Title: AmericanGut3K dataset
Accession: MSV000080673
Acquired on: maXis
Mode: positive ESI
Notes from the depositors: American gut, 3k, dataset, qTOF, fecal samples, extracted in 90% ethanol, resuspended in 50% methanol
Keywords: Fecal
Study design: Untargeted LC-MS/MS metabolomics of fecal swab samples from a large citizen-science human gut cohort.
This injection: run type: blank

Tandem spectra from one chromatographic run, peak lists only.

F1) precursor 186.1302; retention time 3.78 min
#MZ	rel. int.
89.0388	1199
105.9331	1027
116.0049	891
119.9956	788
125.0325	822
127.0936	1199
128.0966	1027
138.9833	582
143.9568	1165
145.1032	1986
163.1127	10000
179.9762	548
181.1253	3152
186.1334	2295

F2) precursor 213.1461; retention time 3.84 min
#MZ	rel. int.
99.9860	617
125.9870	463
131.9263	668
132.8893	977
144.0002	1722
149.9312	540
149.9434	797
151.0950	771
195.0219	617
195.1169	720
195.9581	977
201.2270	565
205.0473	720
211.0597	617
213.1461	10000

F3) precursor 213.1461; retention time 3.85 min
#MZ	rel. int.
84.9590	444
131.9306	1273
133.0854	465
147.0434	404
150.0636	525
165.0858	728
188.0218	788
194.1164	646
201.1010	424
213.1452	10000

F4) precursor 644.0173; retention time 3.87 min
#MZ	rel. int.
172.9510	938
227.0119	625
296.9435	1031
315.0090	625
336.1071	719
349.1017	906
466.7796	719
480.8584	906
489.9242	1031
516.2512	656
522.0157	844
537.9641	719
540.1360	1406
583.6357	687
603.0293	812
641.4909	1312
641.8039	1219
644.0085	10000

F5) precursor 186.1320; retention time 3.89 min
#MZ	rel. int.
75.0244	657
77.0039	581
85.0471	631
93.0388	783
98.9846	555
99.0588	808
118.9441	657
121.9677	657
127.0915	1288
145.0766	833
145.1030	1515
151.1088	657
161.1045	1237
163.1143	10000
164.1150	1086
181.1223	4570
181.9878	707
186.1306	3687

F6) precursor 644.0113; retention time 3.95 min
#MZ	rel. int.
170.9363	867
173.0152	751
199.0925	1011
242.9094	1156
250.9142	1041
296.0819	1069
311.9525	693
324.0725	781
364.2049	751
366.8439	954
381.1953	983
416.0729	809
499.0084	693
537.9597	867
555.7059	809
557.9351	809
621.0560	925
644.0079	10000

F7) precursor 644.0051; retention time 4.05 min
#MZ	rel. int.
206.9193	884
222.8611	952
232.9529	1122
256.0136	919
268.9369	850
356.7877	1157
361.1152	1190
505.4020	1055
540.9951	1055
579.0168	1259
602.0292	919
615.1552	2041
620.9216	884
641.0018	2177
641.5108	919
641.9399	952
642.0660	1122
644.0043	10000

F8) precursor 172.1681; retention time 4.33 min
#MZ	rel. int.
125.1355	831
129.9760	607
150.0106	511
172.1713	10000

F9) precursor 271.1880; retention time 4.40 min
#MZ	rel. int.
109.1001	831
151.1446	920
153.0258	653
157.0054	1009
175.9169	742
207.9120	771
217.1346	771
237.0970	682
254.2417	861
257.9128	564
271.1869	10000

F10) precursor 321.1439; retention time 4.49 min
#MZ	rel. int.
89.0619	9168
125.0624	6387
129.0652	6665
154.9430	6665
171.1375	7497
176.0917	10000
207.0773	6942
210.9016	5555
249.1643	6110
256.1208	8890
275.1151	5832
276.8944	5555
283.1880	4445

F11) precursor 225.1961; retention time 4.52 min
#MZ	rel. int.
83.0840	918
98.9921	949
100.1102	1013
105.0414	1013
136.0006	854
143.1178	2405
144.0048	633
155.9643	1202
160.9868	1614
182.9821	728
183.0228	728
193.8906	665
201.0211	696
225.1975	10000

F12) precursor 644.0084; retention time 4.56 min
#MZ	rel. int.
120.9076	850
136.0028	915
153.0435	883
161.0984	915
173.0033	883
178.9580	850
216.1268	850
222.9982	817
236.9302	915
261.9218	850
305.0959	1372
414.2305	850
493.1389	1503
507.0080	817
540.2542	948
602.0030	1078
624.3474	1013
644.0079	10000

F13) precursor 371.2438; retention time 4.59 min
#MZ	rel. int.
180.9756	1136
191.0745	1392
201.0429	654
212.9371	1080
216.9074	938
225.1268	824
229.9234	1903
241.1469	710
246.9223	881
292.1794	739
297.9915	966
319.8935	739
328.0005	1221
329.1904	824
339.9852	795
358.0077	881
359.2890	824
371.2386	10000

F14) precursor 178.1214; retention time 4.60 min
#MZ	rel. int.
119.0490	707
131.0019	1073
135.0432	524
149.0095	497
166.9391	1178
178.1239	10000

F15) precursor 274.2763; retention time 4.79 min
#MZ	rel. int.
102.0884	568
103.0514	568
131.0069	764
184.9865	393
187.1323	349
217.1084	480
232.1460	371
232.9306	1266
238.9707	524
248.8813	524
256.2678	873
257.2657	677
274.2737	10000

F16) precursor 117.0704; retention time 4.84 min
#MZ	rel. int.
94.9427	2842
117.0681	10000

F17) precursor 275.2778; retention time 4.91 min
#MZ	rel. int.
129.0740	2788
173.0540	2884
199.9383	3847
207.1169	1731
215.0813	2691
229.1015	3653
232.8547	4328
246.8739	2116
249.9001	1923
256.2594	1923
267.0180	2597
275.2752	10000

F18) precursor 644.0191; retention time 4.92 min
#MZ	rel. int.
199.0768	897
217.0718	828
259.1206	897
260.8236	828
285.1124	828
293.0214	1172
380.0326	1000
417.1099	793
429.1351	931
433.0402	1207
467.1616	793
530.8780	793
554.9530	828
577.1093	828
598.9591	1035
625.0027	1241
641.3502	897
644.0095	10000

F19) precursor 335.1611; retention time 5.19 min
#MZ	rel. int.
131.0252	717
133.0641	717
195.1261	529
199.1460	1184
223.9374	966
226.8853	748
228.1997	654
250.9330	623
271.0855	810
300.8847	717
311.1886	748
330.9203	623
333.1572	1901
333.2119	592
335.1611	10000

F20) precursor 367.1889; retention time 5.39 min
#MZ	rel. int.
121.0996	643
141.0100	804
210.1467	707
217.1151	836
219.1000	707
325.3003	515
333.7715	1287
337.1983	547
350.1991	836
357.2266	868
364.9900	707
367.1857	10000

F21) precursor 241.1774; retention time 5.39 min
#MZ	rel. int.
74.9315	5527
149.1284	7104
179.0024	4473
192.0740	10000
200.9332	7368
202.8679	8687

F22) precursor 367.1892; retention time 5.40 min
#MZ	rel. int.
111.1177	3820
117.0901	4365
127.8408	10000
162.0465	3456
171.1381	3636
173.1481	4545
191.0156	6183
210.9001	5819
256.9304	3274
293.1944	3820
297.0299	4729
319.0402	6003
326.0054	4181
331.1778	8362
345.1850	3456
363.8884	3274
365.0542	10000
365.1694	4181

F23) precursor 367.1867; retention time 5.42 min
#MZ	rel. int.
102.0196	739
116.0787	1138
131.0868	677
135.1044	1077
286.8938	646
300.0510	800
300.8823	862
322.9108	677
365.1522	707
365.1941	554
367.1878	10000

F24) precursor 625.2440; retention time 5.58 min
#MZ	rel. int.
227.9257	194
243.9385	211
245.9380	480
247.9326	252
267.9411	200
287.9477	368
289.9452	291
331.9553	348
351.9618	258
393.9746	344
413.9767	274
455.9931	226
475.9958	264
477.9921	479
540.0056	1057
558.0178	379
622.0296	10000
623.0331	2280

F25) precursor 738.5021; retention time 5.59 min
#MZ	rel. int.
317.1642	415
326.9347	632
331.1071	433
397.0882	415
524.0617	397
586.9841	379
591.4739	487
611.0206	397
622.9660	397
668.9938	505
682.0430	470
689.4800	433
689.6251	541
696.5108	397
736.0097	487
736.4921	379
736.9116	397
738.5086	10000

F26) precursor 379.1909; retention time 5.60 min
#MZ	rel. int.
115.9547	728
142.0452	598
166.9791	675
171.1398	545
217.0857	857
227.1993	598
256.2068	857
259.0574	545
260.8866	571
287.1157	649
301.1725	831
307.0084	779
330.9282	728
339.4048	1091
355.6794	598
377.1698	1013
377.2547	675
379.1853	10000

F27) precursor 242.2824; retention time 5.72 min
#MZ	rel. int.
82.9457	502
137.9513	544
143.0875	670
183.9296	356
188.0901	711
242.2840	10000

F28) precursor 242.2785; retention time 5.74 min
#MZ	rel. int.
85.1008	7876
99.1133	4848
111.0790	8786
113.1312	7876
154.9412	5452
206.9649	8181
226.8880	10000

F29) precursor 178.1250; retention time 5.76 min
#MZ	rel. int.
117.9559	789
119.0471	502
120.0532	646
178.1242	10000

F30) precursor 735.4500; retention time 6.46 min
#MZ	rel. int.
198.0862	646
203.1294	535
235.1144	446
358.3362	512
367.1918	557
393.8376	468
442.7508	490
545.8943	646
557.1290	512
565.4629	423
573.3657	468
620.3799	490
643.0166	557
644.4197	446
656.9389	601
689.4464	1848
690.4354	468
735.4521	10000

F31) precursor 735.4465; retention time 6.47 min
#MZ	rel. int.
184.1085	869
371.8666	493
503.3142	587
513.3499	704
516.9516	563
563.3356	704
591.9357	775
606.2380	446
631.3924	469
633.4381	704
647.3918	751
654.0579	587
668.4124	469
687.3251	493
689.4537	1549
721.3638	540
732.5351	845
735.4541	10000

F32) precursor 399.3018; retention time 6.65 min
#MZ	rel. int.
80.9502	918
91.0580	951
234.0753	1082
265.1524	754
287.0210	853
320.7928	721
373.0429	853
379.3154	754
399.3044	10000

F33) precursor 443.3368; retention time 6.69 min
#MZ	rel. int.
80.9502	1063
155.1089	750
283.8600	531
312.8978	875
315.3006	625
338.0087	562
353.7842	750
403.1526	844
420.2831	594
426.3131	844
443.3350	10000

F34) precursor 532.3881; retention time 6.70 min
#MZ	rel. int.
156.9769	1978
199.1084	2309
204.9967	2199
206.9278	4509
215.0890	2417
221.0762	2309
242.2850	2528
246.1551	2089
355.2395	2528
395.1877	4835
419.2013	2639
424.8308	3517
509.9992	2199
529.1850	2089
532.3865	10000

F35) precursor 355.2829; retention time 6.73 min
#MZ	rel. int.
76.0184	414
82.9469	397
111.1204	639
131.0900	916
139.1462	535
165.0995	414
211.0141	587
218.1927	397
227.1845	380
251.2040	345
298.9953	622
311.3546	570
331.2494	432
331.3010	2764
332.3113	605
336.1844	484
353.2303	414
355.2805	10000

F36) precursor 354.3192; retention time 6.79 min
#MZ	rel. int.
81.1024	4167
85.0489	2500
86.0489	2739
101.0411	4048
127.0920	2500
169.1024	2976
188.9625	2739
211.1006	3333
239.0989	2142
295.0438	3928
308.9849	4167
312.2474	2262
313.2898	9883
331.3014	10000
331.9128	2380
333.3038	5479
349.2994	4404
354.3155	8691

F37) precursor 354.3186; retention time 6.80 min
#MZ	rel. int.
75.0293	5566
77.0059	2452
83.0835	2452
115.0420	2264
131.0870	1510
197.9788	1698
204.8895	2264
231.1535	2737
255.0934	1698
284.8466	2925
307.0746	2546
331.3057	10000
337.2194	1792
352.3198	2642

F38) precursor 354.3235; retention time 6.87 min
#MZ	rel. int.
75.0287	1714
77.0048	1714
113.0766	1600
132.9868	1600
145.0163	2172
147.0875	2400
164.9215	1886
195.1460	1658
230.1370	5029
270.2277	1600
270.9639	1486
282.2857	1428
314.2938	2000
331.3029	10000
332.3018	4114
333.2989	1486
335.1476	1543
349.3236	1714

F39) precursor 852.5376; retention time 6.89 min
#MZ	rel. int.
89.0483	1667
212.9972	1162
234.9573	2071
245.9230	1111
267.1230	1212
353.2223	1263
358.1864	1162
452.9124	1364
492.3109	1010
631.3420	960
689.4543	1212
758.0724	960
793.5384	960
805.5344	2728
806.5143	1111
807.9742	1162
849.5562	1364
852.5287	10000

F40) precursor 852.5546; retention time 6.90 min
#MZ	rel. int.
143.0103	3434
172.9816	5524
195.0977	3882
241.1100	7316
273.1652	4032
305.2107	3882
342.1803	3284
431.2986	5224
561.3594	3582
569.8740	3434
661.4048	6569
692.0835	5374
805.5358	10000
806.4983	3732
806.5339	6421
807.5391	3434
848.5700	3434
849.3033	5821

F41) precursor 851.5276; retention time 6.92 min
#MZ	rel. int.
179.0310	376
227.1282	441
240.9127	409
400.2787	474
402.0691	572
421.1873	409
495.9524	409
520.9158	376
529.2413	457
551.2626	392
617.4085	654
636.5594	637
804.9999	490
805.5317	850
846.6846	670
848.5725	555
848.6154	572
851.5316	10000

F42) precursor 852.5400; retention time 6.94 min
#MZ	rel. int.
93.0720	2531
136.0306	1807
155.0035	1205
241.1080	1325
381.1978	1506
413.7478	1144
414.1484	1567
422.2800	1385
563.8119	1265
649.5925	1506
678.2916	1868
743.0950	1265
763.9042	1385
805.5295	6744
806.5245	1446
833.9757	1265
850.5753	1205
852.5302	10000

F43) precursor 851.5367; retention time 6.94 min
#MZ	rel. int.
87.0434	470
158.1241	489
179.1046	607
236.1301	509
377.2446	489
399.2571	489
413.7880	900
521.3376	509
565.5721	548
647.3962	470
802.4415	548
805.5371	607
806.5209	509
807.9890	509
808.5295	548
847.5604	920
848.5749	1017
851.5364	10000

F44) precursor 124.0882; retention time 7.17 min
#MZ	rel. int.
123.0895	787
124.0411	1265
124.0880	10000

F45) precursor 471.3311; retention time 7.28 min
#MZ	rel. int.
80.9508	1053
135.0016	752
236.9661	501
242.8533	902
254.9177	501
354.3275	627
366.8118	627
468.5528	476
471.3295	10000

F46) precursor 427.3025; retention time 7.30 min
#MZ	rel. int.
111.1127	838
140.0670	559
220.9220	447
313.0506	1089
396.3037	726
408.0981	782
425.0086	531
425.3668	531
427.3045	10000

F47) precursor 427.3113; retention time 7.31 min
#MZ	rel. int.
162.8983	787
225.0833	467
243.2630	787
263.2342	758
264.9846	904
350.8030	671
363.0005	612
403.7263	671
423.7526	496
425.2978	525
427.3049	10000

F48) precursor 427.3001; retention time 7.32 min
#MZ	rel. int.
179.1852	335
189.0133	649
190.9174	728
310.7404	551
313.0550	551
333.1909	512
336.3277	492
365.8052	472
366.8605	551
382.2701	414
403.8904	945
408.8163	571
408.9871	453
410.2643	532
427.2989	10000

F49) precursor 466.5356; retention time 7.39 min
#MZ	rel. int.
113.1284	740
133.0844	710
141.1280	828
215.1013	917
239.1457	769
267.1410	1420
268.7911	769
284.8158	710
310.8166	917
325.0970	828
351.2083	917
398.9913	621
421.3658	681
463.3059	651
463.8700	799
466.5366	10000

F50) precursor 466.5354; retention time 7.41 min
#MZ	rel. int.
85.0990	778
164.9217	509
206.8992	778
257.0987	456
347.2253	1689
362.1590	643
379.3054	778
382.7514	482
403.8862	643
405.3217	590
407.2669	590
429.2158	590
464.2914	724
466.5349	10000

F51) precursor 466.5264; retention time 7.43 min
#MZ	rel. int.
100.9551	6398
223.1218	6798
227.1626	6003
264.8559	10000
267.1465	9400
272.2662	3599
285.7966	4200
365.7992	4800
369.8149	4400
421.3565	7599
439.8434	8199
462.7228	4800
463.5142	5803
463.9321	4200
464.2883	3999

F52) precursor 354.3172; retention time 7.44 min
#MZ	rel. int.
75.0250	698
85.0983	628
95.0161	2302
99.0664	977
100.0627	628
118.0761	605
125.1193	605
136.0881	628
157.1384	628
310.3163	790
313.2911	2837
314.3058	1302
331.3016	10000
332.3040	3022
333.2957	814
337.2771	628
350.3062	1024
354.3123	2651

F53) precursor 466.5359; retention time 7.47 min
#MZ	rel. int.
81.0707	696
85.1028	667
137.0924	522
177.1147	580
182.9588	667
239.8199	551
295.1558	1044
298.0818	754
435.8598	522
442.7783	1014
449.2513	782
450.9077	609
466.5361	10000

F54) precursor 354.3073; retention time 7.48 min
#MZ	rel. int.
75.0257	997
87.0245	674
121.1037	968
124.0931	792
147.0881	1144
153.1619	2405
218.1970	704
251.2875	1115
313.2862	1907
318.9192	997
330.8850	1027
331.3074	10000
332.3032	1671
333.2917	762
350.3187	880
352.0247	850
352.3264	850
352.3549	1320

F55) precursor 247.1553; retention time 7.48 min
#MZ	rel. int.
124.0850	10000
125.0878	912
148.0883	912
164.0156	1042
200.1366	1564
207.1431	1108

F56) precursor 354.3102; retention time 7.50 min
#MZ	rel. int.
75.0260	1031
85.0480	2028
85.1005	894
87.0467	1065
95.0034	997
127.0953	928
131.0841	3264
135.0850	1581
175.1142	928
251.2714	962
273.9592	1031
275.2318	962
293.1747	1168
313.2938	5225
314.2978	894
331.2285	1031
331.3041	10000
332.3107	1959

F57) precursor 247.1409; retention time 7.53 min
#MZ	rel. int.
124.0853	10000
148.0864	1914
149.1301	674
174.1285	620
189.1096	674
206.1396	674

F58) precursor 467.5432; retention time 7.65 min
#MZ	rel. int.
115.0712	8792
242.2812	10000
250.0635	6366
299.0692	7879
335.8568	7879
393.7574	10000
403.8152	7275
424.7285	8181
433.7518	5155

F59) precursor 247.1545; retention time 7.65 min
#MZ	rel. int.
124.0868	10000
125.0865	1021
148.0860	1833
206.1264	394

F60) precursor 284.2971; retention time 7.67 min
#MZ	rel. int.
89.0629	931
102.0942	493
204.8725	657
216.9213	904
241.8572	603
242.2914	767
284.2942	10000

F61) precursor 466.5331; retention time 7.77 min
#MZ	rel. int.
153.0036	291
227.1928	357
229.2368	450
300.8243	291
335.2095	317
408.2148	291
411.1442	238
424.1353	278
451.3691	503
463.2969	291
464.2489	225
464.4107	344
464.5194	251
466.5374	10000

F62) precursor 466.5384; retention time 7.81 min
#MZ	rel. int.
133.0897	471
156.9608	598
210.0739	471
242.2833	381
243.2833	399
301.0614	489
372.2332	308
423.2836	489
464.5340	362
466.5324	10000

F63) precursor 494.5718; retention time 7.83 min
#MZ	rel. int.
98.9848	1038
161.0767	796
267.1384	796
267.1980	1038
269.0975	1315
270.3047	865
283.2662	1038
315.2235	1072
324.2592	588
353.1598	623
356.2485	969
371.2336	796
375.2539	623
413.3238	865
422.2818	1107
435.3530	1281
440.7962	727
494.5684	10000

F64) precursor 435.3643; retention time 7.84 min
#MZ	rel. int.
98.9844	10000
116.9929	445
134.1093	616
178.9989	445
188.9163	770
199.9880	394
214.9986	342
239.1467	394
264.8254	394
267.1695	1027
357.1692	479
387.2166	702
433.1880	342
433.2962	753

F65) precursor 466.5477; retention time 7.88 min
#MZ	rel. int.
107.9619	8252
184.8741	5499
228.2012	6751
242.2958	5499
267.1440	10000
283.0486	7750
327.1331	4749
359.0255	4250
373.0966	5750
374.1661	6249
377.7595	5499
379.3124	3999
384.7434	5750
464.3358	4501

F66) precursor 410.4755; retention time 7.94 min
#MZ	rel. int.
139.0379	489
151.0769	782
209.0042	391
256.1386	709
304.8110	880
391.3504	538
400.0736	685
410.4716	10000

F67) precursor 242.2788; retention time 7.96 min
#MZ	rel. int.
85.1018	2500
86.0601	3437
99.1182	10000
184.2126	2082

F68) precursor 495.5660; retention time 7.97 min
#MZ	rel. int.
85.0990	1559
98.9828	3333
138.0667	1183
412.3983	1774
465.3613	1183
475.4002	1075
478.3735	1398
482.2939	1022
492.5601	1022
493.2407	1183
493.4600	968
493.5533	1720
495.5663	10000

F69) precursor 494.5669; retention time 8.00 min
#MZ	rel. int.
98.9834	1521
149.0548	784
164.9229	438
195.0635	553
202.0794	461
313.9405	599
340.2604	507
435.3079	507
451.3438	415
468.8436	438
475.2993	507
483.3798	415
487.9018	507
492.5443	1267
494.5694	10000

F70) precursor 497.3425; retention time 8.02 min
#MZ	rel. int.
85.1036	381
87.0424	426
98.9806	365
109.0620	563
116.9904	411
178.0772	350
203.1277	609
222.2202	350
240.2706	426
255.1621	320
256.3023	411
257.0415	396
353.3064	487
457.3579	320
494.5656	10000
495.2906	396
495.4625	320
495.5727	3318

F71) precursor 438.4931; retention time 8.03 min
#MZ	rel. int.
98.9588	3181
98.9835	10000
103.0773	4091
124.0838	4544
140.0197	3938
156.1819	4696
182.9851	3333
267.1761	4391
299.0852	3786
434.3457	5000

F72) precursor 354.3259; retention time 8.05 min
#MZ	rel. int.
85.1003	1119
87.0638	629
89.0415	466
95.0146	536
99.0636	839
113.0805	792
145.1025	466
147.0839	2261
161.0998	652
254.2870	559
262.8614	606
313.2843	1189
314.2932	2401
331.1632	490
331.3039	10000
332.3119	862
333.3104	490
351.3153	559

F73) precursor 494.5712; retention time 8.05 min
#MZ	rel. int.
87.0410	441
98.9882	541
116.9940	441
163.9129	521
233.0814	361
239.0136	621
269.0294	321
319.1070	341
492.5690	641
494.5692	10000

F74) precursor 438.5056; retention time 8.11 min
#MZ	rel. int.
87.0314	480
87.0461	652
98.9858	1862
109.1021	461
121.1019	442
160.0303	403
227.0976	365
239.1611	576
347.3501	403
357.0984	576
367.1469	499
381.1556	422
423.2025	384
426.8582	326
435.7337	326
436.2992	326
438.5061	10000
